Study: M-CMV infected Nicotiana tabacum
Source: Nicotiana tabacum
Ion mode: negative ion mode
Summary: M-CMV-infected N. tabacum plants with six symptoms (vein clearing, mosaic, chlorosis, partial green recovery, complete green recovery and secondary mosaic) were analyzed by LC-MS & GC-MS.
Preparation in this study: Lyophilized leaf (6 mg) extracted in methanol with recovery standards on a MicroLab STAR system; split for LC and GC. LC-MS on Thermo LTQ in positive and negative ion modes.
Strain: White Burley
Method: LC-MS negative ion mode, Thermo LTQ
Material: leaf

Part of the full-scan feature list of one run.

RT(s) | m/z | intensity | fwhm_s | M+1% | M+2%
264 | 681.5 | 6.5e3 | 2 | 33 | 14
264 | 365.1 | 6.2e3 | 2 | 29 | 26
264 | 413.0 | 5.7e3 | 3 | 39 | -
264 | 435.1 | 3.2e3 | 2 | - | -
264 | 319.2 | 2.3e3 | 3 | - | -
264 | 363.3 | 2.1e3 | 3 | - | -
264 | 359.1 | 1.9e3 | 2 | - | -
264 | 392.1 | 1.6e3 | 2 | - | -
264 | 457.2 | 1.6e3 | 4 | - | -
265 | 659.3 | 7.5e3 | 2 | - | -
265 | 409.2 | 2.0e3 | 4 | - | -
265 | 390.9 | 1.5e3 | 5 | - | -
265 | 621.5 | 1.1e3 | 3 | - | -
265 | 353.3 | 4.1e3 | 2 | - | -
265 | 401.9 | 2.3e3 | 2 | - | -
265 | 671.6 | 1.4e3 | 3 | 50 | -
265 | 110.1 | 1.3e3 | 17 | - | -
265 | 869.3 | 1.2e3 | 5 | - | -
265 | 731.3 | 1.2e3 | 9 | - | -
266 | 825.4 | 6.4e3 | 2 | 49 | -
266 | 314.3 | 5.7e3 | 2 | 31 | -
266 | 401.1 | 4.0e3 | 3 | - | -
266 | 333.2 | 3.5e3 | 2 | - | -
266 | 847.3 | 2.0e3 | 3 | - | -
266 | 543.4 | 1.2e3 | 2 | - | -
266 | 410.3 | 1.1e3 | 4 | - | -
266 | 281.2 | 5.9e3 | 2 | - | -
266 | 799.4 | 2.2e3 | 2 | 52 | -
266 | 415.3 | 2.0e3 | 2 | 30 | -
266 | 455.4 | 1.5e3 | 3 | - | -
266 | 357.2 | 1.2e3 | 2 | - | -
266 | 534.7 | 1.1e3 | 4 | - | -
267 | 715.1 | 3.9e3 | 3 | 51 | 28
267 | 566.8 | 1.4e3 | 8 | - | -
267 | 943.2 | 1.0e3 | 4 | - | -
267 | 607.1 | 9.9e2 | 2 | 62 | -
267 | 569.0 | 8.7e3 | 3 | 24 | -
267 | 687.4 | 1.7e3 | 1 | - | -
267 | 568.1 | 1.4e3 | 6 | - | -
267 | 531.4 | 1.3e3 | 1 | - | -
267 | 619.1 | 1.2e3 | 4 | - | -
268 | 568.5 | 1.6e3 | 11 | - | -
268 | 96.1 | 1.6e3 | 10 | - | -
268 | 614.4 | 1.5e3 | 4 | 55 | -
268 | 591.2 | 1.3e3 | 6 | - | -
268 | 585.0 | 1.3e3 | 3 | - | -
268 | 942.6 | 1.2e3 | 2 | - | -
268 | 206.2 | 1.0e3 | 12 | - | -
268 | 350.5 | 1.0e3 | 7 | - | -
268 | 532.4 | 6.9e3 | 2 | 32 | -
268 | 603.4 | 6.5e3 | 2 | 45 | -
268 | 623.4 | 2.9e3 | 2 | 49 | -
268 | 362.3 | 1.8e3 | 2 | - | -
268 | 306.3 | 1.6e3 | 3 | - | -
268 | 582.6 | 1.1e3 | 4 | - | -
269 | 348.3 | 3.7e3 | 3 | - | -
269 | 533.4 | 1.9e3 | 3 | - | -
269 | 520.7 | 1.9e3 | 3 | - | -
269 | 725.5 | 1.8e3 | 4 | 54 | -
269 | 439.2 | 1.8e3 | 4 | - | -
269 | 440.5 | 1.6e3 | 5 | - | -
269 | 349.3 | 1.5e3 | 9 | - | -
269 | 497.3 | 1.3e3 | 4 | - | -
269 | 364.3 | 1.2e3 | 4 | - | -
269 | 721.4 | 1.2e3 | 3 | - | -
269 | 853.3 | 1.0e3 | 8 | - | -
269 | 482.3 | 4.0e3 | 2 | - | -
269 | 267.1 | 2.0e3 | 3 | 29 | -
269 | 395.2 | 1.9e3 | 3 | - | -
269 | 708.4 | 1.9e3 | 5 | 35 | -
269 | 505.2 | 1.6e3 | 2 | 39 | -
269 | 537.4 | 1.5e3 | 7 | - | -
269 | 588.7 | 1.3e3 | 2 | - | -
269 | 290.3 | 1.2e3 | 4 | - | -
269 | 545.4 | 1.1e3 | 10 | - | -
269 | 441.3 | 1.1e3 | 2 | - | -
270 | 305.3 | 8.7e3 | 3 | - | -
270 | 345.2 | 2.3e3 | 7 | 20 | -
270 | 287.2 | 1.8e3 | 3 | - | -
270 | 391.3 | 1.3e3 | 9 | - | -
270 | 272.8 | 1.2e3 | 7 | - | -
270 | 653.3 | 1.1e3 | 3 | - | -
270 | 648.5 | 1.1e3 | 6 | - | -
270 | 629.2 | 4.8e3 | 2 | - | -
270 | 399.3 | 4.0e3 | 2 | - | -
270 | 571.1 | 2.0e3 | 3 | - | -
270 | 573.4 | 1.4e3 | 4 | - | -
270 | 266.6 | 1.4e3 | 4 | - | -
270 | 278.6 | 1.2e3 | 4 | - | -
270 | 654.4 | 9.8e2 | 4 | - | -
271 | 254.5 | 2.9e3 | 15 | - | -
271 | 723.3 | 2.1e3 | 2 | - | -
271 | 873.5 | 1.2e3 | 4 | - | -
271 | 801.3 | 1.1e3 | 4 | 62 | -
271 | 327.3 | 9.2e3 | 3 | - | -
271 | 825.9 | 1.7e3 | 3 | - | -
271 | 469.4 | 1.2e3 | 3 | - | -
271 | 477.3 | 1.2e3 | 3 | - | -
271 | 621.3 | 6.2e3 | 2 | 27 | -
271 | 326.5 | 2.1e3 | 4 | - | -
271 | 643.4 | 1.4e3 | 15 | - | -
271 | 410.7 | 1.3e3 | 7 | - | -
271 | 446.3 | 1.3e3 | 3 | - | -
271 | 652.5 | 1.3e3 | 2 | - | -
271 | 368.4 | 1.1e3 | 6 | - | -
271 | 465.3 | 1.0e3 | 1 | - | -
271 | 821.3 | 1.0e3 | 3 | - | -
271 | 845.4 | 1.0e3 | 4 | - | -
272 | 365.3 | 2.8e3 | 2 | 27 | -
272 | 455.3 | 2.1e3 | 2 | - | -
272 | 578.3 | 1.0e3 | 14 | - | -
272 | 312.3 | 9.5e3 | 2 | 30 | -
272 | 285.3 | 3.8e3 | 3 | 22 | -
272 | 406.4 | 3.5e3 | 2 | 42 | -
272 | 328.3 | 2.5e3 | 4 | - | -
272 | 473.3 | 2.4e3 | 2 | - | -
272 | 475.3 | 1.0e3 | 15 | - | -
273 | 228.9 | 4.4e3 | 43 | - | -
273 | 232.1 | 4.2e3 | 2 | 23 | -
273 | 372.8 | 1.5e3 | 2 | - | -
273 | 459.4 | 1.1e3 | 5 | - | -
273 | 363.0 | 1.0e3 | 5 | - | -
273 | 263.2 | 4.8e3 | 2 | - | -
273 | 277.3 | 2.3e3 | 2 | - | -
273 | 519.4 | 1.8e3 | 10 | - | -
273 | 771.5 | 1.1e3 | 2 | - | -
273 | 317.4 | 1.0e3 | 20 | - | -
274 | 323.3 | 7.6e3 | 2 | 31 | -
274 | 412.7 | 1.6e3 | 4 | - | -
274 | 547.4 | 1.1e3 | 14 | - | -
274 | 772.4 | 1.0e3 | 4 | - | -
274 | 198.1 | 7.8e3 | 3 | - | -
274 | 359.2 | 1.4e3 | 4 | - | -
274 | 942.7 | 1.3e3 | 3 | - | -
275 | 723.3 | 1.6e3 | 5 | - | -
275 | 385.2 | 1.0e3 | 7 | - | -
275 | 402.3 | 1.0e3 | 6 | - | -
275 | 230.1 | 1.3e3 | 18 | - | -
275 | 965.4 | 1.0e3 | 4 | - | -
276 | 437.3 | 5.5e3 | 2 | - | -
276 | 146.0 | 4.8e3 | 53 | - | -
276 | 273.2 | 4.1e3 | 2 | 16 | -
276 | 128.1 | 2.5e3 | 100 | - | -
276 | 343.3 | 2.2e3 | 6 | - | -
276 | 305.3 | 1.3e3 | 3 | - | -
276 | 415.4 | 1.1e3 | 7 | - | -
276 | 341.3 | 5.6e3 | 4 | - | -
276 | 241.1 | 4.6e3 | 2 | - | -
276 | 455.1 | 2.2e3 | 2 | - | -
276 | 390.5 | 1.9e3 | 3 | - | -
276 | 416.5 | 1.1e3 | 2 | - | -
277 | 539.5 | 2.5e3 | 3 | 43 | -
277 | 294.3 | 2.1e3 | 3 | - | -
277 | 357.1 | 1.8e3 | 5 | - | -
277 | 287.2 | 1.6e3 | 5 | - | -
277 | 723.0 | 1.4e3 | 3 | - | -
277 | 462.4 | 1.4e3 | 9 | - | -
277 | 372.6 | 1.2e3 | 8 | - | -
277 | 663.4 | 1.2e3 | 15 | - | -
277 | 350.5 | 1.1e3 | 13 | - | -
277 | 685.5 | 1.0e3 | 12 | - | -
277 | 409.1 | 2.4e3 | 2 | - | -
277 | 501.4 | 1.7e3 | 3 | - | -
277 | 691.3 | 1.5e3 | 3 | 58 | -
277 | 806.2 | 1.2e3 | 4 | - | -
278 | 579.4 | 7.3e3 | 2 | 33 | -
278 | 433.3 | 2.1e3 | 2 | - | -
278 | 483.1 | 1.9e3 | 2 | 38 | -
278 | 176.1 | 1.1e3 | 10 | - | -
278 | 386.4 | 1.0e3 | 6 | - | -
278 | 370.4 | 1.0e3 | 12 | - | -
278 | 583.0 | 4.5e3 | 2 | - | -
278 | 289.2 | 2.4e3 | 2 | 25 | -
278 | 342.3 | 1.1e3 | 8 | - | -
278 | 396.3 | 1.1e3 | 3 | - | -
278 | 601.2 | 1.1e3 | 4 | - | -
278 | 664.5 | 1.0e3 | 3 | - | -
279 | 197.1 | 6.7e3 | 2 | - | -
279 | 623.4 | 2.5e3 | 2 | 33 | -
279 | 724.3 | 1.7e3 | 5 | 49 | -
279 | 642.4 | 1.4e3 | 2 | - | -
279 | 682.7 | 1.2e3 | 7 | - | -
279 | 729.5 | 1.1e3 | 5 | - | -
279 | 377.4 | 5.1e3 | 2 | 22 | 22
279 | 405.1 | 4.8e3 | 2 | - | -
279 | 323.2 | 4.4e3 | 3 | - | -
279 | 456.4 | 2.5e3 | 2 | - | -
279 | 689.3 | 1.8e3 | 4 | - | -
279 | 367.2 | 1.6e3 | 5 | - | -
279 | 683.1 | 1.4e3 | 7 | 65 | -
279 | 376.5 | 1.3e3 | 2 | - | -
279 | 450.7 | 1.0e3 | 3 | - | -
280 | 489.1 | 8.9e3 | 2 | 25 | -
280 | 389.0 | 4.1e3 | 2 | - | -
280 | 428.4 | 1.8e3 | 3 | 41 | -
280 | 705.1 | 1.5e3 | 2 | - | -
280 | 718.5 | 1.0e3 | 2 | - | -
280 | 546.4 | 1.5e3 | 3 | - | -
280 | 369.3 | 1.1e3 | 9 | - | -
281 | 174.2 | 5.4e3 | 2 | - | -
